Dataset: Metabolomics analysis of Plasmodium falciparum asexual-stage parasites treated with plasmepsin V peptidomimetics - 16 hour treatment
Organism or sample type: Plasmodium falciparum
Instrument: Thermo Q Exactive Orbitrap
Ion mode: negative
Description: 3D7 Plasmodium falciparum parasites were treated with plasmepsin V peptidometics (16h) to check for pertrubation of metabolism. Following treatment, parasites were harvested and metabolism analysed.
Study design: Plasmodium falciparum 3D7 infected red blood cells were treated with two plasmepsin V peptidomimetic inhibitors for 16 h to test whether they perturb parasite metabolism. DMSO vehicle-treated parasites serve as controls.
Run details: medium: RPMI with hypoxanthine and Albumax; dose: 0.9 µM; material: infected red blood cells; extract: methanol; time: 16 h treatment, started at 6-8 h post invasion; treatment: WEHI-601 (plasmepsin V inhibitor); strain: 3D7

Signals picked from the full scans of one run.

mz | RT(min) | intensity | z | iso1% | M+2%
228.901 | 6.91 | 6.9e4 | - | - | -
707.771 | 6.93 | 1.3e5 | - | - | -
860.049 | 6.93 | 1.3e5 | - | - | -
188.968 | 6.93 | 1.1e5 | - | - | -
188.916 | 6.93 | 9.5e4 | - | - | -
748.530 | 6.93 | 7.8e4 | - | - | -
228.970 | 6.93 | 7.6e4 | - | - | -
633.297 | 6.93 | 7.2e4 | - | - | -
357.907 | 6.93 | 5.5e4 | - | - | -
495.842 | 6.95 | 1.1e5 | - | - | -
122.958 | 6.95 | 8.6e4 | - | - | -
727.781 | 6.95 | 7.2e4 | - | - | -
100.979 | 6.95 | 6.5e4 | - | - | -
1037.659 | 6.95 | 6.2e4 | - | - | -
730.786 | 6.95 | 5.7e4 | - | - | -
122.977 | 6.96 | 7.3e4 | - | - | -
754.421 | 6.98 | 7.6e4 | - | - | -
749.763 | 7.00 | 1.3e5 | - | - | -
515.850 | 7.00 | 1.2e5 | - | - | -
800.774 | 7.00 | 7.9e4 | - | - | -
738.115 | 7.00 | 6.6e4 | - | - | -
777.574 | 7.00 | 5.6e4 | - | - | -
144.045 | 7.00 | 5.5e4 | - | - | -
908.709 | 7.01 | 3.2e5 | - | - | -
453.850 | 7.01 | 2.4e5 | - | - | -
1098.656 | 7.01 | 1.5e5 | - | - | -
129.017 | 7.01 | 1.1e5 | - | - | -
736.798 | 7.01 | 1.1e5 | - | - | -
648.119 | 7.01 | 8.9e4 | - | - | -
122.983 | 7.01 | 7.4e4 | - | - | -
1089.638 | 7.01 | 7.3e4 | - | - | -
100.997 | 7.01 | 7.0e4 | - | - | -
100.979 | 7.01 | 6.0e4 | - | - | -
776.561 | 7.01 | 5.7e4 | - | - | -
764.569 | 7.03 | 1.4e5 | - | - | -
294.938 | 7.03 | 6.6e4 | - | - | -
602.309 | 7.04 | 5.7e4 | - | - | -
654.788 | 7.06 | 2.8e5 | - | - | -
772.247 | 7.06 | 1.0e5 | - | - | -
822.755 | 7.06 | 8.5e4 | - | - | -
979.344 | 7.06 | 7.3e4 | - | - | -
944.025 | 7.06 | 5.9e4 | - | - | -
122.033 | 7.08 | 1.2e5 | - | - | -
932.695 | 7.08 | 6.8e4 | - | - | -
958.662 | 7.08 | 5.9e4 | - | - | -
91.639 | 7.09 | 8.6e4 | - | - | -
655.290 | 7.09 | 6.3e4 | - | - | -
1001.333 | 7.09 | 5.7e4 | - | - | -
613.300 | 7.11 | 1.2e5 | - | - | -
1116.638 | 7.11 | 6.8e4 | - | - | -
917.726 | 7.11 | 5.6e4 | - | - | -
486.855 | 7.13 | 6.1e4 | - | - | -
1037.155 | 7.13 | 5.7e4 | - | - | -
686.280 | 7.14 | 1.3e5 | - | - | -
682.124 | 7.14 | 6.6e4 | - | - | -
641.825 | 7.14 | 5.8e4 | - | - | -
560.317 | 7.16 | 9.2e4 | - | - | -
284.268 | 7.16 | 8.2e4 | - | - | -
141.982 | 7.16 | 6.7e4 | - | - | -
233.155 | 7.16 | 6.2e4 | - | - | -
730.788 | 7.16 | 5.7e4 | - | - | -
683.819 | 7.18 | 5.8e4 | - | - | -
749.764 | 7.19 | 1.1e5 | - | - | -
1142.617 | 7.19 | 7.7e4 | - | - | -
686.781 | 7.21 | 6.4e4 | - | - | -
250.145 | 7.21 | 6.3e4 | - | - | -
188.968 | 7.22 | 1.0e5 | - | - | -
188.906 | 7.22 | 9.9e4 | - | - | -
866.720 | 7.22 | 9.8e4 | - | - | -
228.969 | 7.22 | 8.0e4 | - | - | -
122.983 | 7.22 | 6.6e4 | - | - | -
100.997 | 7.22 | 6.2e4 | - | - | -
228.888 | 7.22 | 6.2e4 | - | - | -
100.972 | 7.22 | 6.0e4 | - | - | -
122.951 | 7.22 | 5.5e4 | - | - | -
504.859 | 7.26 | 7.0e4 | - | - | -
211.134 | 7.26 | 6.3e4 | - | - | -
1071.976 | 7.26 | 5.8e4 | - | - | -
391.296 | 7.26 | 5.6e4 | - | - | -
739.761 | 7.27 | 8.3e4 | - | - | -
822.755 | 7.29 | 6.3e4 | - | - | -
136.999 | 7.31 | 2.7e5 | - | - | -
188.922 | 7.31 | 1.0e5 | - | - | -
630.835 | 7.31 | 5.4e4 | - | - | -
281.249 | 7.32 | 1.1e5 | - | - | -
717.528 | 7.32 | 9.1e4 | - | - | -
420.877 | 7.34 | 7.8e4 | - | - | -
845.228 | 7.34 | 7.2e4 | - | - | -
135.971 | 7.34 | 6.2e4 | - | - | -
714.510 | 7.34 | 5.5e4 | - | - | -
325.184 | 7.36 | 3.3e5 | - | - | -
560.317 | 7.36 | 7.3e4 | - | - | -
265.147 | 7.36 | 5.7e4 | - | - | -
666.280 | 7.37 | 1.1e5 | - | - | -
122.000 | 7.39 | 1.6e5 | - | - | -
225.114 | 7.39 | 5.5e4 | - | - | -
130.087 | 7.40 | 5.5e4 | - | - | -
199.007 | 7.42 | 9.3e4 | - | - | -
91.639 | 7.42 | 6.7e4 | - | - | -
235.170 | 7.44 | 1.0e5 | - | - | -
220.147 | 7.44 | 7.3e4 | - | - | -
701.517 | 7.44 | 5.8e4 | - | - | -
959.669 | 7.44 | 5.5e4 | - | - | -
277.144 | 7.45 | 1.7e5 | - | - | -
171.139 | 7.45 | 1.6e5 | - | - | -
236.105 | 7.45 | 9.9e4 | - | - | -
162.903 | 7.45 | 9.9e4 | - | - | -
227.202 | 7.45 | 7.9e4 | - | - | -
164.900 | 7.45 | 7.7e4 | - | - | -
673.483 | 7.45 | 7.3e4 | - | - | -
864.727 | 7.45 | 7.2e4 | - | - | -
281.139 | 7.45 | 6.8e4 | - | - | -
861.675 | 7.45 | 6.7e4 | - | - | -
160.077 | 7.45 | 5.8e4 | - | - | -
178.051 | 7.47 | 2.7e5 | - | - | -
381.203 | 7.47 | 1.9e5 | - | - | -
112.986 | 7.47 | 1.8e5 | - | - | -
134.061 | 7.47 | 7.8e4 | - | - | -
957.657 | 7.47 | 7.7e4 | - | - | -
309.172 | 7.47 | 6.9e4 | - | - | -
91.639 | 7.47 | 6.1e4 | - | - | -
91.022 | 7.49 | 3.5e5 | - | - | -
241.574 | 7.49 | 1.4e5 | - | - | -
249.078 | 7.49 | 1.0e5 | 2 | 27 | -
213.186 | 7.49 | 8.7e4 | - | - | -
312.172 | 7.49 | 7.3e4 | - | - | -
326.188 | 7.49 | 6.9e4 | - | - | -
243.196 | 7.49 | 5.5e4 | - | - | -
339.200 | 7.50 | 1.5e5 | - | - | -
207.139 | 7.50 | 1.5e5 | - | - | -
386.182 | 7.50 | 7.4e4 | - | - | -
460.328 | 7.50 | 5.6e4 | - | - | -
199.170 | 7.52 | 1.3e5 | - | - | -
221.155 | 7.52 | 1.1e5 | - | - | -
171.012 | 7.52 | 7.6e4 | - | - | -
185.155 | 7.52 | 7.1e4 | - | - | -
526.292 | 7.52 | 6.3e4 | - | - | -
582.341 | 7.53 | 1.6e5 | 1 | 42 | -
652.788 | 7.53 | 1.3e5 | - | - | -
129.092 | 7.53 | 1.2e5 | - | - | -
116.934 | 7.55 | 3.4e5 | - | - | -
110.025 | 7.55 | 3.4e5 | - | - | -
234.064 | 7.55 | 2.3e5 | - | - | -
480.308 | 7.55 | 1.8e5 | - | - | -
260.129 | 7.56 | 3.4e5 | - | - | -
601.257 | 7.56 | 3.3e5 | - | - | -
254.103 | 7.56 | 3.2e5 | - | - | -
513.830 | 7.56 | 2.8e5 | - | - | -
239.140 | 7.56 | 2.7e5 | - | - | -
173.118 | 7.56 | 2.6e5 | - | - | -
338.245 | 7.56 | 2.6e5 | - | - | -
203.093 | 7.56 | 2.5e5 | - | - | -
141.092 | 7.56 | 2.5e5 | - | - | -
185.118 | 7.56 | 2.5e5 | - | - | -
214.145 | 7.56 | 2.3e5 | - | - | -
448.307 | 7.56 | 1.7e5 | - | - | -
128.333 | 7.56 | 1.1e5 | - | - | -
189.113 | 7.58 | 3.5e5 | - | - | -
145.087 | 7.58 | 3.4e5 | - | - | -
127.076 | 7.58 | 3.2e5 | - | - | -
311.654 | 7.58 | 3.2e5 | - | - | -
112.833 | 7.58 | 2.4e5 | - | - | -
169.087 | 7.58 | 1.9e5 | - | - | -
612.368 | 7.58 | 1.6e5 | - | - | -
173.082 | 7.58 | 1.6e5 | - | - | -
213.077 | 7.58 | 1.5e5 | - | - | -
243.123 | 7.58 | 1.5e5 | - | - | -
965.670 | 7.59 | 3.5e5 | - | - | -
228.088 | 7.59 | 3.3e5 | - | - | -
371.060 | 7.59 | 3.3e5 | - | - | -
187.051 | 7.59 | 2.9e5 | - | - | -
186.114 | 7.59 | 2.9e5 | - | - | -
199.062 | 7.59 | 2.8e5 | - | - | -
524.299 | 7.59 | 1.8e5 | - | - | -
1225.739 | 7.59 | 1.7e5 | - | - | -
217.108 | 7.59 | 1.5e5 | - | - | -
255.088 | 7.59 | 1.4e5 | - | - | -
150.056 | 7.59 | 1.4e5 | - | - | -
201.077 | 7.59 | 1.3e5 | - | - | -
197.082 | 7.59 | 1.1e5 | - | - | -
139.040 | 7.59 | 7.7e4 | - | - | -
244.020 | 7.61 | 2.4e5 | - | - | -
569.265 | 7.61 | 2.4e5 | - | - | -
456.181 | 7.61 | 2.4e5 | - | - | -
170.046 | 7.61 | 2.1e5 | - | - | -
165.019 | 7.61 | 1.8e5 | - | - | -
380.257 | 7.63 | 2.7e5 | - | - | -
297.066 | 7.63 | 2.4e5 | - | - | -
177.023 | 7.63 | 1.6e5 | - | - | -
375.426 | 7.63 | 1.2e5 | - | - | -
355.430 | 7.64 | 1.0e5 | - | - | -
482.253 | 7.64 | 8.9e4 | - | - | -
266.028 | 7.64 | 8.2e4 | - | - | -
415.956 | 7.66 | 1.4e5 | - | - | -
188.922 | 7.67 | 1.9e5 | - | - | -
408.412 | 7.67 | 9.9e4 | - | - | -
100.978 | 7.67 | 8.9e4 | - | - | -
294.179 | 7.67 | 8.4e4 | - | - | -
428.408 | 7.67 | 7.0e4 | - | - | -
91.636 | 7.67 | 5.6e4 | - | - | -
